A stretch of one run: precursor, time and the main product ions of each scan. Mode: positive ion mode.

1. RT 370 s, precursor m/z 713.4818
{"data": [[713.4819,100],[133.0930,4],[566.3631,4],[177.1214,2],[566.8657,2],[89.0648,2],[676.4352,2],[144.0856,2],[676.9377,2],[613.3729,1],[166.0988,1],[701.4266,1],[569.3448,1],[657.4017,1],[567.3661,1],[221.1504,1],[525.3210,1],[210.1278,1],[188.1115,1],[259.2220,1],[614.3804,1],[677.4413,1]]}

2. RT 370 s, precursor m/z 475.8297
{"data": [[133.0931,100],[89.0649,91],[147.0884,78],[437.2588,41],[393.2313,38],[191.1172,36],[177.1212,36],[349.2015,33],[305.1733,31],[451.2538,24],[261.1454,18],[173.1060,18],[124.0872,15],[102.0725,15],[87.0491,13],[259.2188,13],[233.0819,12],[421.2415,12],[144.0849,12],[465.2709,11],[438.2606,10],[121.0709,9]]}

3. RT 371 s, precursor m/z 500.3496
{"data": [[133.0956,100],[89.0665,85],[481.2973,55],[147.0912,51],[437.2681,47],[177.1255,41],[393.2386,37],[497.3211,32],[495.2929,31],[349.2089,31],[497.8235,25],[191.1198,24],[305.1791,24],[144.0875,19],[102.0752,18],[451.2630,17],[124.0895,15],[173.1096,14],[261.1498,13],[259.2242,13],[199.1091,13],[465.2827,13]]}

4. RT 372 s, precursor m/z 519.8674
{"data": [[133.0960,100],[89.0663,72],[481.2966,53],[177.1251,50],[147.0909,43],[437.2673,35],[144.0874,28],[393.2379,28],[349.2080,25],[495.2919,22],[191.1206,18],[305.1803,17],[102.0753,16],[173.1085,14],[124.0895,13],[166.1026,12],[482.3002,12],[87.0509,12],[259.2234,12],[221.1550,12],[517.3380,11],[451.2620,10]]}

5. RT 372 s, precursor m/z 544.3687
{"data": [[544.3605,100],[133.0955,10],[89.0665,8],[525.3254,5],[481.2965,5],[177.1246,5],[437.2675,4],[147.0913,3],[541.3504,3],[539.3208,3],[144.0876,3],[393.2378,3],[541.8532,3],[495.2912,2],[349.2068,2],[166.1018,2],[102.0752,2],[259.2255,2],[542.3546,2],[124.0899,2],[191.1207,1],[87.0504,1]]}

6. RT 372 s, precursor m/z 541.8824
{"data": [[133.0958,100],[89.0665,79],[177.1249,48],[525.3257,48],[481.2984,43],[437.2671,30],[144.0872,28],[147.0912,26],[539.3205,26],[393.2372,25],[349.2089,21],[495.2935,20],[166.1022,17],[191.1200,15],[102.0749,15],[305.1780,14],[221.1546,14],[124.0902,13],[87.0509,13],[259.2244,12],[451.2627,11],[173.1092,10]]}

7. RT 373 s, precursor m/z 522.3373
{"data": [[522.3347,100],[133.0928,9],[89.0644,8],[481.2843,6],[177.1215,5],[147.0879,4],[437.2576,4],[393.2317,4],[349.2025,3],[519.3262,3],[495.2825,3],[144.0841,3],[166.0983,2],[519.8309,2],[305.1729,2],[199.1045,2],[451.2539,2],[124.0874,1],[87.0489,1],[191.1161,1],[465.2662,1],[221.1502,1]]}

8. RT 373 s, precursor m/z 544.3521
{"data": [[544.3487,100],[133.0929,8],[89.0647,6],[481.2865,5],[525.3149,5],[177.1214,5],[393.2290,3],[437.2571,3],[144.0839,3],[539.3112,2],[541.8417,2],[541.3409,2],[147.0883,2],[166.0996,2],[349.2020,2],[495.2822,2],[526.3158,2],[102.0726,2],[305.1741,2],[451.2533,1],[482.2927,1],[272.2351,1]]}

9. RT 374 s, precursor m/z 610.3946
{"data": [[610.3910,100],[133.0933,8],[89.0649,5],[177.1208,4],[569.3397,4],[144.0842,4],[316.2021,4],[525.3137,4],[481.2852,3],[166.0998,3],[437.2582,2],[607.3812,2],[393.2289,2],[188.1127,2],[210.1272,2],[539.3068,1],[570.3433,1],[583.3326,1],[147.0878,1],[102.0726,1],[566.8632,1],[221.1493,1]]}

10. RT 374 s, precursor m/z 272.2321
{"data": [[90.0584,100],[95.0892,25],[109.1054,12],[81.0734,9],[71.0883,6],[85.1045,4],[67.0576,3],[183.1820,3],[91.0616,3],[123.1220,2],[83.0893,2]]}

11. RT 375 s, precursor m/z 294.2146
{"data": [[294.2145,100],[284.2007,23],[112.0407,18],[266.1935,13],[223.1462,12],[267.1924,11],[285.2028,11],[241.1584,6],[128.0078,5],[286.1903,5]]}

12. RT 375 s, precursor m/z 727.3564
{"data": [[727.3563,100],[627.4208,3],[133.0911,2],[277.2282,2],[625.4117,2],[626.4190,2],[233.1978,1],[177.1181,1],[89.0632,1],[607.4009,1],[628.4236,1],[165.0967,1],[294.2123,1],[647.4583,1]]}

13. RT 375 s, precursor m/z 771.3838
{"data": [[771.3838,100],[671.4483,4],[670.4438,3],[669.4426,2],[277.2262,1],[133.0909,1],[177.1186,1],[672.4545,1],[651.4295,1]]}

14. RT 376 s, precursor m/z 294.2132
{"data": [[294.2133,100],[112.0406,30],[267.1917,9],[284.1980,9],[266.1862,7],[241.1556,4],[285.1988,4],[242.1577,3],[276.1944,3],[223.1471,3],[140.0477,3],[226.2626,2],[262.1845,2],[239.1380,2]]}

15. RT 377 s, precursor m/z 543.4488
{"data": [[90.0573,100],[272.2283,100],[273.2318,18],[183.1788,15],[95.0880,5],[109.1038,4],[91.0603,4],[254.2176,2],[85.1037,2],[184.1823,2]]}

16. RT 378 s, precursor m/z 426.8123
{"data": [[310.1756,100],[266.1851,89],[284.1967,77],[328.1865,63],[90.0572,42],[302.2076,29],[311.1792,21],[223.1410,18],[241.1543,15],[267.1882,14],[285.2006,13],[399.2261,12],[329.1902,12],[272.2285,9],[225.1582,8],[259.1650,6],[346.1959,6],[270.1791,5],[303.2107,5],[95.0874,5],[254.2186,5],[337.2260,4]]}

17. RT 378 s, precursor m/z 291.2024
{"data": [[266.1844,100],[284.1959,79],[223.1419,27],[241.1523,25],[128.0045,12],[259.1620,12],[243.1677,11],[225.1586,10],[254.2189,10],[285.1977,10],[267.1871,10],[142.9899,8],[264.1698,8],[217.0543,8],[90.0572,7],[112.0385,7],[81.9976,5],[95.0892,5],[166.0559,5],[282.1851,4],[239.1365,4],[221.1280,4]]}

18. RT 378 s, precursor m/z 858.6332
{"data": [[316.1932,100],[317.1965,17],[758.4898,5],[757.4875,2]]}

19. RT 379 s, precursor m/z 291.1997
{"data": [[266.1831,100],[284.1921,58],[223.1396,34],[241.1508,26],[225.1553,26],[267.1860,22],[128.0032,16],[285.2006,15],[259.1624,15],[95.0856,13],[235.0658,10],[282.1786,9],[142.9935,8],[282.1444,8],[97.9938,7],[254.2181,7],[261.1731,7],[243.1647,6],[144.0331,6],[260.1694,6],[82.0004,6],[130.0181,6]]}

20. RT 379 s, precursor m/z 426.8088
{"data": [[310.1750,100],[266.1823,83],[284.1947,71],[328.1825,65],[90.0564,31],[311.1755,21],[223.1387,17],[329.1860,17],[267.1871,17],[302.2068,15],[241.1516,15],[399.2174,12],[136.9249,10],[259.1621,9],[285.2022,8],[225.1599,8],[252.2721,8],[355.2307,7],[272.2275,7],[242.1493,6],[312.1745,6],[323.1260,5]]}

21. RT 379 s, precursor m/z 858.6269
{"data": [[316.1905,100],[317.1941,17],[758.4828,9],[757.4797,3],[759.4866,3]]}

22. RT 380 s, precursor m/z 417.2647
{"data": [[417.2640,100],[315.2328,18],[357.2405,6],[316.2378,3],[358.2458,2],[378.1565,2],[339.2325,2],[125.0222,2],[173.1353,2],[194.1339,1],[215.1829,1]]}

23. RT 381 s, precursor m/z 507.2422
{"data": [[456.2726,100],[456.7741,58],[507.2405,43],[457.2766,9],[316.1873,7],[457.7781,7],[504.2304,6],[504.7368,4],[271.1549,4],[491.3009,4],[378.1606,4],[294.2088,4]]}

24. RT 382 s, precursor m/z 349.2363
{"data": [[349.2350,100],[347.2186,50],[284.1915,17],[266.1826,13],[79.0555,7],[241.1422,6],[264.1696,5],[95.0636,5],[112.0839,5]]}

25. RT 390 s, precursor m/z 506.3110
{"data": [[506.3094,100],[313.2740,17],[195.0032,15],[311.1313,11],[165.0910,8],[95.0881,7],[226.8914,6],[456.2730,5],[491.2982,5]]}

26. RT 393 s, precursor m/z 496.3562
{"data": [[493.3293,100],[133.0905,55],[494.3323,53],[233.1985,49],[121.0685,37],[184.0797,32],[407.2154,30],[89.0622,30],[451.2428,28],[277.2255,27],[177.1177,26],[147.0844,21],[165.0974,15],[363.1878,14],[144.0813,13],[104.1115,13],[408.2204,11],[496.3537,10],[166.0949,10],[135.0848,9],[375.2094,8],[221.1436,8]]}

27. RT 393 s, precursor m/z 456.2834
{"data": [[456.2830,100],[121.0688,16],[453.2751,14],[453.7753,10],[233.1972,8],[133.0902,8],[451.2460,5],[407.2187,4],[89.0626,4],[177.1167,3],[165.0957,3],[147.0861,3],[454.2783,3],[233.0798,3],[277.2252,3],[243.1289,2],[155.0739,2],[102.0712,2],[363.1913,2],[271.1602,2],[93.0742,2],[331.1831,2]]}

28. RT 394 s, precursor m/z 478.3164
{"data": [[478.3143,100],[121.0731,28],[475.3059,21],[133.0950,19],[475.8081,16],[89.0660,14],[233.2061,13],[165.1020,8],[147.0904,7],[177.1237,7],[476.3079,6],[407.2320,5],[451.2615,5],[93.0765,5],[277.2353,5],[122.0759,4],[339.3122,4],[102.0746,4],[124.0890,3],[363.2028,3],[149.1055,3],[234.2089,3]]}

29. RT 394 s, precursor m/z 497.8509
{"data": [[121.0732,100],[133.0950,58],[89.0659,50],[233.2059,50],[165.1022,27],[147.0904,26],[277.2352,22],[177.1246,20],[102.0743,18],[407.2323,12],[124.0893,11],[451.2618,10],[149.1060,9],[87.0503,9],[93.0768,9],[80.0604,8],[495.3523,7],[234.2095,7],[495.2892,7],[73.0339,6],[122.0761,6],[91.0606,6]]}

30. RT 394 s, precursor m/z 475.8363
{"data": [[121.0733,100],[133.0950,47],[89.0658,45],[233.2059,32],[165.1024,22],[147.0905,18],[177.1252,15],[102.0747,15],[93.0764,15],[277.2359,14],[124.0896,9],[73.0339,8],[80.0609,7],[91.0605,7],[122.0767,7],[119.0939,7],[103.0613,6],[149.1062,6],[87.0500,6],[119.0571,6],[233.0852,5],[234.2088,4]]}

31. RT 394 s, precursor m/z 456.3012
{"data": [[121.0731,100],[133.0949,44],[89.0659,39],[233.2057,26],[453.2917,24],[147.0904,21],[165.1019,20],[453.7941,19],[93.0766,15],[456.2996,12],[122.0766,11],[177.1254,11],[102.0749,10],[91.0607,10],[277.2355,10],[124.0889,9],[73.0338,8],[87.0503,7],[119.0932,6],[103.0618,6],[80.0598,6],[149.1065,5]]}

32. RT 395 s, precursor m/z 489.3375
{"data": [[121.0730,100],[133.0950,64],[233.2057,56],[89.0659,53],[165.1024,32],[451.2598,27],[277.2350,27],[407.2329,26],[147.0907,26],[177.1246,22],[363.2022,17],[102.0751,14],[93.0764,10],[234.2103,10],[87.0509,10],[124.0892,10],[122.0760,9],[149.1054,8],[73.0341,8],[80.0603,7],[135.0898,7],[163.1228,7]]}

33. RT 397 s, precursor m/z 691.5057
{"data": [[277.2338,100],[233.2049,89],[133.0943,81],[89.0655,44],[177.1236,32],[165.1014,27],[121.0725,26],[147.0898,24],[278.2372,21],[234.2083,16],[149.1054,11],[259.2221,10],[209.1305,9],[321.2623,9],[87.0496,8],[131.0787,8],[175.1083,7],[191.1190,7],[221.1521,6],[134.0979,6],[163.1222,6],[193.1341,5]]}

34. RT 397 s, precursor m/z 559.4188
{"data": [[233.2048,100],[277.2338,80],[133.0945,56],[121.0725,48],[89.0656,41],[165.1015,38],[147.0898,29],[234.2083,19],[177.1244,18],[278.2373,17],[149.1055,11],[209.1304,11],[163.1222,6],[135.0894,5],[259.2221,5],[447.2866,5],[122.0758,4],[134.0980,4],[166.1054,4],[191.1189,4],[321.2622,4],[87.0499,4]]}

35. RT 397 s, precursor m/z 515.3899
{"data": [[233.2049,100],[277.2338,64],[121.0726,62],[133.0943,46],[165.1015,42],[89.0656,37],[147.0898,30],[234.2084,19],[278.2374,14],[177.1253,14],[209.1304,12],[149.1057,11],[403.2573,7],[163.1220,6],[122.0759,6],[135.0892,5],[166.1051,5],[93.0759,4],[119.0569,4],[159.1275,4],[134.0979,4],[119.0930,4]]}

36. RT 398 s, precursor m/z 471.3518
{"data": [[233.2003,100],[121.0702,93],[165.0985,58],[277.2286,54],[133.0918,40],[89.0640,38],[147.0871,35],[234.2038,19],[209.1264,14],[278.2319,12],[359.2219,11],[177.1226,10],[122.0738,10],[149.1027,9],[93.0741,9],[166.1019,7],[163.1188,6],[135.0868,6],[119.0546,5],[159.1241,5],[119.0906,5],[148.0904,4]]}

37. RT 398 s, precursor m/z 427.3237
{"data": [[121.0703,100],[233.2002,58],[165.0983,48],[89.0640,26],[277.2281,24],[133.0920,23],[147.0871,22],[315.1938,11],[234.2038,11],[122.0737,10],[209.1264,10],[93.0743,10],[177.1344,7],[149.1031,7],[166.1014,5],[135.0870,5],[119.0904,4],[278.2312,4],[91.0589,4],[150.0734,4],[163.1199,4],[119.0550,3]]}

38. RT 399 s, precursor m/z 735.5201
{"data": [[277.2286,100],[133.0919,88],[233.2006,80],[89.0640,44],[177.1203,36],[165.0985,26],[147.0870,21],[278.2322,21],[121.0702,21],[234.2040,15],[259.2174,12],[321.2563,11],[149.1025,11],[175.1044,11],[131.0760,10],[87.0480,10],[209.1269,9],[191.1153,8],[221.1482,7],[134.0955,7],[735.5200,5],[211.1420,5]]}

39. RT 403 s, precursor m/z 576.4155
{"data": [[277.2191,100],[233.1924,79],[133.0874,77],[165.0928,46],[89.0610,40],[121.0661,34],[177.1143,34],[559.3892,31],[447.2628,24],[278.2225,21],[147.0820,21],[209.1194,18],[234.1961,15],[576.4158,14],[321.2460,12],[560.3918,12],[149.0975,9],[221.1400,8],[191.1091,7],[448.2662,7],[166.0955,6],[134.0912,6]]}

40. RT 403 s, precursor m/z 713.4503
{"data": [[713.4504,100]]}

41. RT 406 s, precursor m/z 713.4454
{"data": [[713.4453,100]]}

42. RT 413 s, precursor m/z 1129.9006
{"data": [[359.2953,100],[360.2998,27],[341.2853,15],[323.2749,4],[342.2876,4],[361.3030,4],[149.1323,4],[209.1553,4],[169.1223,4],[263.1992,3],[223.1692,3],[163.1492,3],[245.2276,3],[177.1637,3],[249.1865,2],[195.1375,2]]}

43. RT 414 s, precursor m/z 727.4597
{"data": [[727.4599,100]]}

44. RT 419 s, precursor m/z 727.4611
{"data": [[727.4606,100]]}

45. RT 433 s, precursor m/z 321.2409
{"data": [[321.2408,100],[113.0633,4]]}

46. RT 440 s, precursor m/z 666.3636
{"data": [[666.3630,100],[663.4121,6],[177.1113,3],[664.4399,3],[133.0860,3],[622.0272,3],[339.2923,3],[191.1050,2],[165.0931,2],[277.2246,2],[607.3796,2],[279.2227,2]]}

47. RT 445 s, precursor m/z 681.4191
{"data": [[681.4247,100],[89.0614,5],[111.0419,3]]}

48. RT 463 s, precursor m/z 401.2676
{"data": [[401.2657,100],[341.2458,3]]}

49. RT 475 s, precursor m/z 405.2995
{"data": [[403.2845,100],[337.2070,10],[319.1950,9],[343.2615,5]]}

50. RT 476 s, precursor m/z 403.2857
{"data": [[403.2856,100],[98.9758,3],[343.2620,3],[359.2278,2],[401.4019,2],[319.1951,2],[377.2454,2],[344.2711,1]]}

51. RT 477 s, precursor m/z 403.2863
{"data": [[403.2859,100],[359.2323,3],[189.1232,2],[360.2329,1],[343.2654,1],[125.0216,1],[98.9783,1],[180.1208,1]]}

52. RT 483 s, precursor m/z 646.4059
{"data": [[646.4061,100],[643.3909,2],[113.0830,2]]}

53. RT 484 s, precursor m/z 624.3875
{"data": [[622.0312,100],[540.0082,12],[624.3844,5],[477.9915,5],[558.0192,4],[393.9725,3],[455.9899,3],[475.9960,3]]}

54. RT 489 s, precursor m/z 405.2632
{"data": [[405.2620,100],[403.2848,21],[120.0805,13],[155.0727,4]]}

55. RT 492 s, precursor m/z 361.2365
{"data": [[361.2352,100],[123.1170,5],[95.0880,5]]}

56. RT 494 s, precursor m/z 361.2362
{"data": [[361.2359,100],[360.3646,48],[361.3671,17]]}

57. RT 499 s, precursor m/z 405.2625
{"data": [[405.2604,100],[321.2139,15],[339.2233,8],[322.2102,4]]}

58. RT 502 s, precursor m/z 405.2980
{"data": [[321.2102,100],[339.2185,62]]}

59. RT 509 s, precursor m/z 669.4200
{"data": [[669.4201,100]]}

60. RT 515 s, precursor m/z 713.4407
{"data": [[713.4432,100],[694.5801,28],[711.5198,24],[695.5735,17],[128.0703,8],[692.5693,6],[696.5754,6],[693.5700,5],[414.2990,5],[89.0598,5]]}

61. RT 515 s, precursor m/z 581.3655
{"data": [[581.3665,100]]}

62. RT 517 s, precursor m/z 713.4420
{"data": [[713.4466,100],[694.5801,31],[695.5832,11],[711.5141,11],[711.4539,5],[414.3043,5],[133.0870,4]]}

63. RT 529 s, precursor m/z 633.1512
{"data": [[633.1504,100],[357.0688,11],[355.0714,5],[223.0642,5],[356.0711,5],[358.0682,4],[267.0005,4],[281.0518,4],[267.9993,4],[285.0110,4],[225.0575,3],[301.0572,3],[269.0004,3],[283.0510,3],[299.0652,3],[373.0980,2],[341.0152,2],[282.0512,2],[287.0054,2],[360.0309,2],[149.0434,2],[372.0980,1]]}

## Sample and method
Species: Homo sapiens
MS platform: maXis
Preparation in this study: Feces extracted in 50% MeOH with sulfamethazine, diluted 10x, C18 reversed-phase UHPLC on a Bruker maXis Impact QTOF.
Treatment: with buffer
Clinical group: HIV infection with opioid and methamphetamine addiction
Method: C18 RP-UHPLC, Bruker maXis Impact
Extract: 50% methanol
Material: feces
Data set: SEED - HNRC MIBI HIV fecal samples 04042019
